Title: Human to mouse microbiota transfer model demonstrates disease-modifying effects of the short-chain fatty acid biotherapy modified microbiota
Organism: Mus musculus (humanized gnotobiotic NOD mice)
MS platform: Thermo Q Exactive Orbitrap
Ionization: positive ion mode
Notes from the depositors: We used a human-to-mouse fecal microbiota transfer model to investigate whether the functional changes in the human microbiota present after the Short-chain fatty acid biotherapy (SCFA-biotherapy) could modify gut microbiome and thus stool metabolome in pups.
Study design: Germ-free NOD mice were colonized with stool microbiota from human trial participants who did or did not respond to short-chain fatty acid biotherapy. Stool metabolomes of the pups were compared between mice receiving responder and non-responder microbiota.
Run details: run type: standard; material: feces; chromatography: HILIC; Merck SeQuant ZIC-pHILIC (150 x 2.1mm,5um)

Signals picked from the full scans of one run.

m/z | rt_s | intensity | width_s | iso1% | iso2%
115.0985 | 700 | 3.1e5 | 18 | - | -
212.1232 | 700 | 2.9e5 | 8 | - | -
180.0445 | 700 | 1.4e5 | 48 | - | -
508.8479 | 700 | 1.1e5 | 10 | - | -
643.8390 | 700 | 9.9e4 | 12 | - | -
289.0711 | 701 | 2.8e5 | 30 | - | -
472.3784 | 701 | 1.4e5 | 9 | - | -
163.1331 | 701 | 1.3e5 | 11 | - | -
235.1180 | 701 | 1.2e5 | 21 | - | -
590.8554 | 701 | 1.1e5 | 10 | - | -
221.1172 | 701 | 1.0e5 | 7 | - | -
215.1758 | 701 | 9.4e4 | 9 | - | -
701.4941 | 702 | 6.6e5 | 4 | 51 | -
277.2299 | 702 | 6.6e5 | 9 | - | -
168.0695 | 702 | 5.7e5 | 7 | - | -
211.1811 | 702 | 4.2e5 | 52 | - | -
88.0757 | 702 | 2.2e5 | 6 | - | -
85.0640 | 702 | 2.0e5 | 391 | - | -
453.4106 | 702 | 1.8e5 | 4 | - | -
300.7064 | 702 | 1.8e5 | 54 | - | -
360.1812 | 702 | 1.7e5 | 9 | - | -
362.0234 | 702 | 1.5e5 | 28 | - | -
203.1074 | 702 | 1.5e5 | 17 | - | -
348.2575 | 702 | 1.4e5 | 12 | - | -
401.2481 | 702 | 1.2e5 | 5 | - | -
130.9581 | 702 | 1.2e5 | 20 | - | -
307.2127 | 702 | 1.2e5 | 9 | - | -
249.1583 | 702 | 1.1e5 | 5 | - | -
167.0819 | 702 | 9.9e4 | 13 | - | -
142.1228 | 702 | 9.8e4 | 43 | - | -
214.1005 | 703 | 7.4e5 | 215 | - | -
212.0789 | 703 | 5.2e5 | 13 | - | -
462.3506 | 703 | 2.3e5 | 11 | - | -
152.0773 | 703 | 1.3e5 | 40 | - | -
115.1207 | 703 | 1.2e5 | 24 | - | -
738.8128 | 703 | 1.1e5 | 8 | - | -
674.8382 | 703 | 9.7e4 | 8 | - | -
317.1829 | 704 | 2.0e5 | 9 | - | -
185.0649 | 704 | 1.4e5 | 12 | - | -
106.0865 | 704 | 9.9e4 | 24 | - | -
134.0603 | 705 | 4.8e5 | 335 | - | -
373.2586 | 705 | 1.2e5 | 26 | - | -
679.4517 | 705 | 1.2e5 | 6 | - | -
155.1183 | 705 | 1.2e5 | 17 | - | -
456.3522 | 706 | 1.6e5 | 47 | - | -
193.0956 | 706 | 1.3e5 | 19 | - | -
187.1079 | 706 | 9.9e4 | 6 | - | -
115.0787 | 707 | 3.7e5 | 17 | - | -
115.1011 | 707 | 3.7e5 | 12 | - | -
372.2501 | 707 | 1.5e5 | 23 | - | -
238.1812 | 707 | 1.3e5 | 9 | - | -
212.1735 | 707 | 1.2e5 | 17 | - | -
968.7792 | 707 | 9.5e4 | 10 | - | -
212.1288 | 708 | 6.7e5 | 14 | - | -
222.1129 | 708 | 4.6e5 | 173 | - | -
610.8661 | 708 | 2.7e5 | 61 | - | -
340.2039 | 708 | 1.7e5 | 14 | - | -
135.0441 | 708 | 1.1e5 | 11 | - | -
340.2264 | 709 | 3.1e5 | 26 | - | -
694.8479 | 709 | 2.7e5 | 59 | - | -
145.9859 | 709 | 1.9e5 | 42 | - | -
306.0974 | 709 | 1.8e5 | 34 | - | -
311.0529 | 709 | 1.4e5 | 27 | - | -
173.0502 | 709 | 1.4e5 | 9 | - | -
124.0398 | 709 | 1.3e5 | 18 | - | -
380.8752 | 710 | 4.9e5 | 190 | - | -
212.0565 | 710 | 4.1e5 | 10 | - | -
340.3273 | 710 | 2.9e5 | 16 | - | -
340.1805 | 710 | 2.6e5 | 11 | - | -
213.1781 | 710 | 1.9e5 | 11 | - | -
862.8126 | 710 | 1.4e5 | 10 | - | -
313.0691 | 710 | 1.4e5 | 31 | - | -
640.8339 | 710 | 1.3e5 | 10 | - | -
208.9390 | 710 | 1.3e5 | 59 | - | -
418.8523 | 710 | 1.2e5 | 7 | - | -
164.0925 | 711 | 4.0e5 | 21 | - | -
127.0130 | 711 | 3.7e5 | 11 | - | -
486.8671 | 711 | 3.3e5 | 153 | - | -
480.8216 | 711 | 1.7e5 | 9 | - | -
150.0271 | 711 | 1.4e5 | 49 | - | -
199.1055 | 711 | 1.3e5 | 12 | - | -
195.0659 | 711 | 1.0e5 | 11 | - | -
169.1225 | 712 | 1.6e5 | 11 | - | -
946.7928 | 712 | 1.5e5 | 14 | - | -
157.0977 | 712 | 1.4e5 | 21 | - | -
239.1496 | 712 | 9.8e4 | 15 | - | -
632.8487 | 713 | 4.4e5 | 55 | - | -
173.0348 | 713 | 1.5e5 | 11 | - | -
109.0395 | 713 | 1.2e5 | 9 | - | -
620.8227 | 713 | 1.1e5 | 9 | - | -
181.0978 | 713 | 9.5e4 | 7 | - | -
307.2128 | 713 | 1.7e5 | 10 | - | -
198.1242 | 713 | 1.6e5 | 11 | - | -
231.1346 | 713 | 1.5e5 | 48 | - | -
252.1446 | 713 | 1.5e5 | 30 | - | -
679.5720 | 713 | 1.4e5 | 11 | - | -
290.8850 | 713 | 1.4e5 | 33 | - | -
144.9768 | 713 | 1.4e5 | 9 | - | -
442.9022 | 713 | 1.4e5 | 25 | - | -
171.1053 | 713 | 1.3e5 | 44 | - | -
